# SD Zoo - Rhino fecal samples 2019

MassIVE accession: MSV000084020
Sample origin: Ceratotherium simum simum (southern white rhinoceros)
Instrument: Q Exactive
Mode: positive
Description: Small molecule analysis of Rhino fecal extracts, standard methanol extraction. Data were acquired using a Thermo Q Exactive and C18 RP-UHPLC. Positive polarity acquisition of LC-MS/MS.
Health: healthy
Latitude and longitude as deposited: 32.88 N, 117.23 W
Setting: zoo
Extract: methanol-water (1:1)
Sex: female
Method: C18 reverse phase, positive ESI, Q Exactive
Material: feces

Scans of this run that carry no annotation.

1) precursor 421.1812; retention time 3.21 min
97.101, 23; 107.086, 21; 125.096, 30; 189.112, 28; 233.076, 999;
234.079, 33; 249.091, 28; 251.088, 62; 337.160, 25; 339.174, 24;
355.170, 23; 377.145, 26; 383.166, 241; 384.167, 26; 401.175, 115;
421.176, 47

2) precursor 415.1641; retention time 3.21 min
209.048, 22; 227.059, 263; 245.070, 999; 246.073, 46; 263.081, 527;
264.084, 26; 415.164, 267

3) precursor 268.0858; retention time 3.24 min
95.049, 29; 107.049, 201; 123.044, 27; 145.065, 56; 147.044, 37;
171.033, 45; 173.060, 27; 189.044, 61; 209.049, 53; 221.097, 87;
222.100, 30; 225.090, 28; 227.037, 27; 227.059, 425; 231.081, 23;
245.070, 999; 246.073, 50; 249.091, 63; 250.094, 27; 263.080, 468

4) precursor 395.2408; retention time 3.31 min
111.110, 56; 133.071, 55; 204.814, 70; 395.242, 999

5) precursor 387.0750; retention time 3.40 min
106.091, 260; 120.063, 237; 297.041, 417; 325.075, 461; 343.086, 640;
369.065, 608; 387.076, 999

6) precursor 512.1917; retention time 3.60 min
82.971, 73; 99.059, 59; 111.961, 62; 182.862, 64; 395.130, 93;
413.140, 135; 423.123, 999; 424.123, 105; 441.134, 237; 442.143, 112;
459.146, 439; 460.142, 72; 477.158, 115

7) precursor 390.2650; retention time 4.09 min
55.055, 93; 70.996, 58; 101.060, 145; 149.023, 157; 248.094, 82;
260.032, 74; 272.201, 192; 290.212, 210; 338.937, 68; 390.267, 999

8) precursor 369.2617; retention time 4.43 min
74.882, 22; 80.989, 21; 123.042, 35; 159.000, 21; 181.084, 30;
209.078, 52; 210.903, 22; 256.866, 22; 333.055, 22; 369.261, 999

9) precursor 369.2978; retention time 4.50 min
51.947, 24; 67.018, 25; 90.036, 30; 123.042, 32; 179.106, 29;
209.079, 107; 305.127, 46; 317.843, 35; 369.299, 999

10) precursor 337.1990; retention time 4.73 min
97.101, 74; 128.072, 57; 150.092, 216; 179.957, 61; 217.120, 59;
302.175, 86; 323.847, 68; 334.989, 72; 337.199, 999

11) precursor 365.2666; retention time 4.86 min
81.070, 55; 206.037, 58; 365.267, 999

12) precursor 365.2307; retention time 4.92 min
126.053, 541; 240.232, 328; 262.214, 522; 307.272, 556; 365.229, 999

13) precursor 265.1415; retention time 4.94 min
89.049, 52; 97.065, 64; 125.060, 84; 237.183, 62; 265.141, 999

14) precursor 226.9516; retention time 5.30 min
74.034, 60; 90.977, 999; 123.081, 138; 210.095, 107

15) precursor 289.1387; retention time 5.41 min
90.977, 999; 95.085, 66; 108.056, 63; 220.934, 254; 289.138, 844

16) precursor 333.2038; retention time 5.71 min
53.947, 37; 91.870, 46; 103.865, 39; 333.204, 999

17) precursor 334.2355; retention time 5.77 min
52.001, 59; 118.982, 67; 218.175, 70; 300.215, 73; 334.236, 999

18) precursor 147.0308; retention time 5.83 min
64.928, 35; 97.008, 47; 105.954, 21; 119.086, 27; 122.019, 62;
123.964, 200; 124.015, 999; 130.029, 22; 142.026, 117; 147.031, 43

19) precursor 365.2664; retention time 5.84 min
95.961, 44; 167.794, 45; 193.084, 63; 210.940, 45; 252.202, 54;
348.091, 45; 356.202, 47; 365.266, 999

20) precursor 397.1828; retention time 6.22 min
70.065, 527; 91.868, 492; 103.857, 370; 123.042, 999; 145.843, 389;
190.198, 467; 209.079, 886; 262.972, 465; 379.312, 413

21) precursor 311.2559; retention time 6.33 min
53.056, 23; 68.906, 27; 123.042, 231; 123.049, 34; 137.057, 38;
155.873, 30; 179.069, 42; 181.084, 62; 237.110, 147; 253.141, 43;
311.256, 999

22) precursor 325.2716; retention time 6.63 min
60.905, 51; 123.042, 197; 128.968, 64; 181.084, 95; 237.110, 116;
267.122, 74; 285.731, 66; 293.142, 75; 325.271, 999

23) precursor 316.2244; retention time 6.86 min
52.923, 43; 79.017, 63; 91.866, 130; 316.226, 999

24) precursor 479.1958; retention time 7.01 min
156.181, 70; 343.222, 999; 344.226, 140; 431.180, 85

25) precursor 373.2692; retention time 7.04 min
123.042, 68; 124.877, 58; 283.264, 286; 284.268, 147; 349.358, 75;
373.269, 999

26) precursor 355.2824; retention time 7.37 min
79.887, 55; 181.084, 76; 209.079, 65; 355.282, 999

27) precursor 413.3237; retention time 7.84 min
57.070, 47; 123.042, 95; 129.134, 53; 178.089, 56; 278.295, 60;
413.324, 999

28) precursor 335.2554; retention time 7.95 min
76.066, 40; 93.125, 56; 274.785, 58; 277.702, 51; 290.787, 57;
335.256, 999

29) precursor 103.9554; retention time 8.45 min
58.066, 188; 60.081, 45; 62.930, 999; 85.906, 28

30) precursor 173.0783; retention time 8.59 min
91.866, 100; 173.079, 999

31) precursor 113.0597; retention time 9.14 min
55.055, 163; 67.055, 260; 69.034, 137; 69.045, 163; 70.040, 259;
70.065, 128; 71.049, 236; 71.061, 163; 72.937, 321; 79.054, 98;
79.098, 103; 81.033, 125; 83.060, 192; 90.948, 104; 95.049, 244;
113.060, 999

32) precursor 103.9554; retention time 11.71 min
60.081, 41; 62.930, 999; 62.982, 32

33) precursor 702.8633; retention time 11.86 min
72.001, 38; 78.976, 31; 90.977, 469; 145.965, 32; 158.964, 560;
213.959, 38; 226.952, 999; 271.717, 37; 294.939, 54; 347.769, 39;
362.925, 123

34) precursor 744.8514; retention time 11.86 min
57.936, 39; 64.978, 519; 85.936, 46; 90.977, 64; 91.867, 120;
158.965, 69; 176.161, 52; 200.952, 999; 226.953, 89; 256.983, 44;
263.257, 57; 296.837, 52; 336.928, 347

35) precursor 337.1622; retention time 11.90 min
51.018, 45; 54.030, 56; 64.978, 999; 123.042, 115; 186.887, 60;
193.083, 122; 200.952, 128; 213.114, 127; 218.869, 133; 220.859, 63;
279.157, 104; 337.162, 502

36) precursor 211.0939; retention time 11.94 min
64.978, 63; 117.959, 57; 118.961, 34; 119.957, 999; 120.965, 67;
137.968, 355; 152.137, 29; 153.053, 89; 160.984, 29; 169.984, 53;
187.995, 103; 211.094, 191

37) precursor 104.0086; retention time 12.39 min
60.987, 71; 78.997, 178; 84.960, 29; 97.008, 999; 99.003, 56
